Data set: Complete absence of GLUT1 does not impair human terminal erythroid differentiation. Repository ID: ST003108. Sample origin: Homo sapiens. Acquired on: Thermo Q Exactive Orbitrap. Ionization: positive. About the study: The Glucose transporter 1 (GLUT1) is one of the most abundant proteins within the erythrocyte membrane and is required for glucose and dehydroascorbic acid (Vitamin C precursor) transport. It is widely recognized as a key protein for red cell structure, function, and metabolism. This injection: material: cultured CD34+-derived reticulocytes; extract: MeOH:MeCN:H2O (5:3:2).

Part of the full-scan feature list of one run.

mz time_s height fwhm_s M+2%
82.5377 34 8.8e6 2 -
71.0299 34 3.8e6 2 1
94.0457 34 1.8e6 2 -
83.5366 34 1.4e6 2 -
100.0248 34 1.3e6 2 15
83.0382 34 1.1e6 2 -
123.0406 34 7.5e5 2 15
72.0287 34 6.5e5 2 -
83.0394 34 6.0e5 2 -
71.5303 34 5.1e5 2 -
83.0153 34 4.3e5 2 -
95.0444 34 2.9e5 2 -
110.0090 34 8.1e6 2 14
73.5326 34 7.2e6 2 -
128.0193 34 4.8e6 2 14
82.0145 34 3.3e6 2 14
151.0352 34 2.8e6 2 14
74.5314 34 1.1e6 2 -
111.0099 34 1.1e6 2 -
74.0330 34 9.5e5 2 -
129.0202 34 5.8e5 2 -
223.9888 34 5.2e5 2 27
74.0343 34 5.1e5 2 -
241.9993 34 4.9e5 2 26
152.0360 34 3.3e5 2 20
200.9728 34 3.1e5 2 28
112.1124 34 9.2e5 3 -
146.1651 35 4.7e6 3 -
203.2229 35 2.0e6 2 -
129.1387 35 1.5e6 3 -
147.1127 35 5.1e5 2 -
130.0863 35 4.1e5 3 -
84.0815 35 3.8e5 3 -
116.0709 35 3.7e5 2 -
133.0971 35 3.2e5 2 -
272.9439 35 1.7e6 2 13
204.9568 35 8.0e5 2 14
408.9185 35 6.8e5 2 13
340.9313 35 5.5e5 2 16
476.9059 35 3.6e5 2 -
544.8931 35 3.4e5 2 -
288.9176 35 3.3e5 2 -
612.8804 35 3.0e5 2 -
177.0608 36 4.2e5 2 -
191.0764 36 3.9e5 2 -
430.9130 36 7.4e6 2 3
362.9256 36 6.7e6 2 2
446.8869 36 4.3e6 2 7
498.9002 36 3.6e6 1 -
566.8876 36 3.1e6 1 3
702.8619 36 2.9e6 1 4
634.8748 36 2.8e6 1 4
514.8743 36 2.2e6 2 7
770.8492 36 2.0e6 2 5
582.8615 36 1.7e6 1 9
294.9384 36 1.7e6 2 -
838.8365 36 1.7e6 2 5
718.8358 36 1.6e6 1 -
650.8486 36 1.5e6 1 -
786.8231 36 1.3e6 1 -
854.8104 36 1.1e6 1 -
906.8238 36 9.3e5 1 -
922.7977 36 6.1e5 1 -
598.8354 36 6.1e5 1 -
734.8101 36 5.8e5 1 -
666.8225 36 5.6e5 1 -
802.7972 36 5.1e5 1 -
870.7844 36 4.5e5 1 -
974.8112 36 3.8e5 1 -
744.8426 36 3.5e5 1 -
710.8487 36 3.2e5 1 -
752.8296 36 3.1e5 1 -
778.8360 36 2.9e5 1 -
226.9510 36 4.9e7 2 1
90.9772 36 3.0e7 2 -
242.9251 36 2.5e7 2 7
158.9639 36 1.8e7 2 1
258.8990 36 6.0e6 2 15
106.9509 36 5.6e6 2 -
122.9246 36 5.4e6 1 -
174.9378 36 4.4e6 2 -
378.8995 36 4.3e6 2 7
189.1595 36 2.5e6 3 -
310.9122 36 1.7e6 2 -
462.8607 36 1.4e6 2 -
394.8736 36 1.3e6 2 -
190.9117 36 9.4e5 2 -
254.8990 36 8.7e5 1 -
274.8727 36 8.3e5 1 -
124.9227 36 7.6e5 1 -
530.8482 36 7.3e5 1 -
322.8863 36 7.2e5 1 -
692.8326 36 7.0e5 1 -
326.8862 36 6.4e5 2 -
108.9490 36 4.1e5 2 -
896.7928 36 3.5e5 1 -
176.9360 36 3.1e5 2 -
420.8842 37 2.2e6 1 -
352.8970 37 2.2e6 1 -
436.8583 37 1.6e6 1 -
368.8710 37 1.5e6 1 -
556.8589 37 1.0e6 1 -
624.8460 37 8.6e5 1 -
422.8810 37 6.9e5 2 -
708.8066 37 5.0e5 1 -
750.7892 37 4.4e5 1 -
682.8028 37 4.4e5 1 -
548.8272 37 3.5e5 1 -
186.9118 37 3.1e5 2 -
216.9225 37 1.2e7 1 -
232.8964 37 8.8e6 1 -
218.9196 37 4.1e6 1 -
234.8936 37 3.3e6 1 -
248.8703 37 2.9e6 1 -
148.9352 37 5.4e5 1 -
244.8703 37 3.9e5 2 -
120.0034 37 3.9e5 1 -
84.9119 37 3.4e5 2 -
96.9223 37 7.9e6 3 -
112.8960 37 6.7e6 2 -
206.8937 37 3.5e6 1 -
222.8676 37 2.5e6 1 -
98.9192 37 2.4e6 3 -
208.8908 37 2.3e6 1 -
114.8931 37 2.0e6 2 -
224.8648 37 1.7e6 1 -
225.0343 37 1.2e6 2 -
266.8492 37 1.1e6 1 -
264.8521 37 1.0e6 1 -
280.0917 37 7.0e5 1 -
236.0793 37 5.6e5 1 -
220.1056 37 4.9e5 2 -
104.9927 37 3.8e5 1 -
191.0401 37 3.6e5 3 -
116.8911 37 3.4e5 2 -
219.0263 38 1.4e7 2 8
80.9485 38 1.3e7 3 -
82.9456 38 4.8e6 3 -
256.8203 38 2.8e6 2 -
254.8233 38 2.2e6 2 -
272.7943 38 1.8e6 2 -
270.7972 38 1.4e6 2 -
258.8175 38 1.3e6 2 -
274.7913 38 9.8e5 2 -
156.0767 38 7.5e5 4 -
288.7682 38 6.2e5 2 -
178.0086 38 4.6e5 4 -
504.6278 38 3.8e5 2 -
450.6640 38 3.4e5 2 -
199.9905 38 3.2e5 3 -
522.5995 38 3.0e5 2 -
203.0522 38 1.1e8 3 1
205.0680 38 1.7e7 2 1
104.1074 38 1.2e7 2 -
196.8649 38 3.0e6 3 -
198.8619 38 2.9e6 3 -
221.0419 38 2.5e6 2 8
150.1124 38 2.2e6 1 -
357.2490 38 2.2e6 2 -
138.9064 38 1.8e6 3 -
214.8358 38 1.6e6 3 -
106.0866 38 1.6e6 1 -
212.8388 38 1.5e6 3 -
179.1283 38 1.3e6 2 -
140.9034 38 1.3e6 3 -
314.7788 38 9.4e5 2 -
388.7113 38 9.1e5 2 -
200.8589 38 9.1e5 3 -
87.0811 38 8.9e5 1 -
330.7528 38 8.5e5 2 -
390.7084 38 7.7e5 2 -
372.7376 38 7.4e5 2 -
446.6698 38 6.7e5 2 -
312.7817 38 6.5e5 2 -
154.8803 38 6.3e5 3 -
374.7346 38 6.1e5 2 -
448.6669 38 6.0e5 2 -
316.7759 38 5.9e5 2 -
332.7499 38 5.9e5 2 -
134.0448 38 5.7e5 3 -
328.7557 38 5.3e5 2 -
147.0763 38 5.2e5 1 -
170.0923 38 4.9e5 1 -
430.6959 38 4.9e5 2 -
386.7143 38 4.7e5 2 -
156.8774 38 4.4e5 3 -
404.6854 38 4.2e5 2 -
286.7711 38 4.2e5 2 -
432.6930 38 4.1e5 2 -
148.0603 38 4.1e5 3 -
506.6253 38 3.9e5 2 -
406.6824 38 3.9e5 2 -
392.7055 38 3.7e5 2 -
170.8542 38 3.7e5 3 -
370.7405 38 3.7e5 2 -
74.0972 38 3.4e5 2 -
464.6411 38 3.2e5 2 -
496.8392 38 3.1e5 2 -
492.8450 38 3.1e5 2 -
290.7655 38 3.0e5 2 -
228.8127 38 3.0e5 3 -
172.8513 38 2.9e5 3 -
162.1123 38 1.8e7 2 -
383.1153 38 6.6e6 2 2
140.0681 38 4.2e6 2 -
156.0420 38 2.7e6 2 8
261.0109 38 2.6e6 3 34
318.9694 38 1.5e6 3 64
378.9248 38 8.1e5 3 32
76.0765 38 8.1e5 2 -
376.9279 38 8.0e5 3 -
494.8421 38 5.0e5 2 -
385.1311 38 3.9e5 2 -
263.0265 38 3.6e5 2 -
510.8162 38 3.5e5 3 -
334.9433 38 3.4e5 3 -
441.0740 38 3.2e5 2 -
336.9403 38 3.2e5 2 -
282.8439 38 3.1e5 3 -
118.0864 39 3.6e7 2 -
233.0630 39 4.5e6 3 1
114.0665 39 1.8e6 2 -
249.0368 39 1.5e6 2 7
160.0967 39 9.1e5 2 -
129.0659 39 6.2e5 2 -
369.2490 39 3.4e5 2 -
193.1544 39 3.2e5 2 -
132.0766 39 7.5e7 2 -
164.9300 39 4.6e6 9 -
138.0549 39 2.7e6 2 -
180.9038 39 2.4e6 8 -
249.1554 39 1.4e6 2 -
136.0481 39 1.3e6 2 -
170.0325 39 1.2e6 2 -
90.0556 39 1.2e6 2 -
154.0586 39 1.1e6 2 -
85.0291 39 1.0e6 3 -
87.0811 39 1.0e6 3 -
97.0290 39 8.6e5 3 -
222.8885 39 7.9e5 7 -
133.0738 39 7.6e5 2 -
238.8623 39 5.9e5 6 -
200.9066 39 5.0e5 5 -
258.8651 39 4.6e5 3 -
296.8208 39 4.0e5 3 -
280.8468 39 4.0e5 3 -
94.0657 39 3.3e5 2 -
224.8853 39 3.1e5 4 -
146.1174 39 2.6e7 2 -
116.0709 39 3.3e6 2 -
323.0111 39 1.3e6 5 -
206.1518 39 7.5e5 2 -
263.0734 39 7.3e5 3 -
196.8777 39 5.7e5 7 -
380.9695 39 4.3e5 4 -
127.0391 39 3.9e5 3 -
115.0369 39 3.0e5 1 -
246.0904 40 6.1e5 2 -
370.0520 40 5.6e5 2 -
244.0790 40 4.8e5 4 -
361.1650 40 2.9e5 1 -
144.1019 40 4.4e6 1 -
230.0957 40 2.7e6 1 -
348.0701 40 1.7e6 2 -
268.0514 40 1.5e6 2 -
252.0776 40 1.4e6 2 -
134.1176 40 1.4e6 2 -
134.0272 40 6.4e5 2 -
187.0576 40 4.1e5 2 -
184.0903 40 3.9e5 1 -
186.1060 40 3.4e5 1 -
159.0628 40 6.7e6 2 -
136.0619 40 2.3e6 1 -
176.1281 40 1.6e6 2 25
137.0809 40 8.9e5 2 -
119.0706 40 6.9e5 2 -
188.1281 40 4.6e5 2 -
101.0603 40 3.1e5 2 -
204.1229 41 3.1e7 1 1
308.0907 41 2.5e7 1 4
241.1545 41 1.5e7 2 1
160.1332 41 1.4e7 1 -
307.0830 41 1.1e7 1 -
330.0727 41 1.1e7 1 1
229.1546 41 9.1e6 2 -
202.1801 41 7.6e6 1 -
192.1594 41 5.4e6 1 -
158.1540 41 4.4e6 2 -
352.0547 41 3.9e6 1 4
112.1125 41 3.2e6 1 -
262.1283 41 3.0e6 2 -
102.1282 41 2.5e6 1 -
203.1390 41 2.4e6 1 -
192.0324 41 2.4e6 2 6
613.1588 41 2.2e6 1 7
374.0366 41 2.2e6 1 5
346.0467 41 2.1e6 1 -
635.1407 41 1.3e6 1 -
189.0733 41 1.3e6 2 -
169.0356 41 1.2e6 1 -
368.0286 41 1.2e6 2 10
390.0104 41 9.9e5 1 -
179.0484 41 9.2e5 1 -
208.0828 41 6.1e5 2 -
657.1226 41 5.8e5 1 -
194.1176 41 5.5e5 2 -
145.0496 41 4.9e5 3 -
261.0368 41 4.8e5 4 -
454.1487 41 4.7e5 1 -
206.1035 41 4.2e5 1 -
130.0864 41 4.0e5 1 -
476.1308 41 3.7e5 2 -
436.1381 41 3.7e5 2 -
679.1045 41 3.6e5 1 -
208.1543 41 3.5e5 1 -
493.9953 41 3.5e5 1 -
224.1281 41 3.5e5 2 -
139.0503 41 3.2e5 1 -
338.1013 41 3.1e5 1 -
182.0813 41 3.0e5 1 -
222.1123 41 3.0e5 2 -
248.1491 41 2.9e5 1 -
450.0313 41 2.9e5 1 -
218.1386 41 1.7e6 2 -
214.0143 41 7.1e5 1 -
262.1646 41 6.5e5 2 -
98.9846 41 1.1e7 6 -
142.9480 41 3.2e6 8 -
262.9066 42 7.6e5 6 -
278.8806 42 3.4e5 5 -
113.0713 44 4.7e5 5 -
74.0609 44 4.0e5 12 -
123.0555 47 2.9e6 10 -
141.1133 47 2.2e6 62 -
308.0904 48 9.8e6 4 5
307.0828 48 8.4e6 3 -
613.1585 48 1.4e6 3 9
635.1405 48 4.9e5 3 8
346.0465 48 4.6e5 3 9
179.0484 48 3.3e5 4 5
130.0499 50 2.4e6 7 -
241.1545 59 7.9e5 16 -
132.1020 60 4.0e5 13 -
218.1386 64 4.2e5 6 -
173.0784 66 9.4e5 19 -
151.0965 67 4.0e5 13 -
140.0818 71 3.5e5 30 3
158.0029 73 2.9e5 54 -
141.9586 85 6.1e5 53 -
139.9821 85 3.1e5 44 -
428.0364 94 2.9e5 54 -
194.1175 99 5.5e5 2 -
158.9613 99 4.3e5 50 -
178.1226 100 3.6e5 2 -
195.1225 101 5.0e6 2 -
217.1046 101 4.9e6 2 -
240.1804 101 8.7e5 2 -
279.6859 101 6.1e5 1 -
394.1640 101 5.3e5 2 -
239.1487 102 9.0e6 1 1
284.2064 102 1.2e6 1 -
133.0860 102 6.7e5 3 -
201.1096 102 2.9e5 2 -
429.1485 102 3.2e6 2 -
496.1956 102 3.1e6 1 -
261.1307 102 2.6e6 2 -
205.0971 102 1.4e6 1 -
113.9640 102 9.5e5 55 -
473.1747 102 8.9e5 1 -
256.1753 102 8.7e5 2 -
109.1016 102 5.7e5 2 -
451.1613 102 4.4e5 1 -
420.1431 102 4.3e5 2 -
540.2218 102 4.0e5 1 -
283.1749 102 4.1e6 2 -
300.2014 102 3.0e6 2 -
188.0705 102 2.7e6 2 -
305.1569 102 1.2e6 1 -
584.2480 102 6.0e5 1 -
408.1797 102 3.4e5 1 -
241.1045 102 3.2e5 2 -
231.1202 102 3.1e5 3 -
247.1441 103 5.7e6 1 -
714.7259 103 7.7e5 1 -
714.6427 103 6.9e5 1 -
714.8092 103 6.5e5 1 -
327.2012 103 6.1e5 1 -
347.1237 103 5.5e5 1 -
269.1260 103 4.7e5 1 -
659.7471 103 4.2e5 1 -
349.1832 103 3.9e5 1 -
659.8243 103 3.4e5 1 -
225.1098 103 7.5e5 2 -
115.0758 103 7.2e5 2 -
167.1068 103 4.9e5 2 -
466.2219 104 2.2e6 1 -
130.1592 104 1.4e6 2 -
241.2037 104 1.0e6 2 -
114.0918 104 4.7e5 3 -
684.5819 105 4.3e5 2 -
